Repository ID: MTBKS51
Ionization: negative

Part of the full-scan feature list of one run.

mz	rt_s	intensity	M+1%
614.466	993	5.6e1	-
523.346	993	5.6e1	-
509.345	993	3.6e1	-
763.584	993	3.2e1	-
627.452	993	2.8e1	-
741.359	994	5.0e1	-
1102.830	994	1.8e1	-
640.430	994	1.8e1	-
701.515	994	1.4e1	-
1063.784	994	3.6e1	-
996.800	994	2.4e1	-
687.494	994	1.5e1	-
761.609	994	1.3e1	-
1149.851	995	4.3e1	-
1167.860	995	3.2e1	-
134.901	995	2.6e1	-
899.685	995	2.1e1	-
909.746	995	3.6e1	-
873.664	995	3.3e1	-
981.794	995	2.7e1	-
983.772	995	2.4e1	-
1169.840	995	1.9e1	-
714.505	995	1.4e1	-
549.267	995	1.2e1	-
1147.845	996	6.2e1	-
657.429	996	4.5e1	-
1047.762	996	2.6e1	-
549.471	996	2.5e1	-
263.168	996	2.3e1	-
1089.819	996	4.3e1	-
1161.835	996	3.4e1	-
1064.779	996	3.4e1	-
910.723	996	3.4e1	-
553.247	996	3.0e1	-
125.901	996	1.1e1	-
915.692	997	6.3e1	-
1157.833	997	2.0e1	-
985.792	997	1.6e1	-
846.621	998	5.3e1	-
114.940	998	2.8e1	-
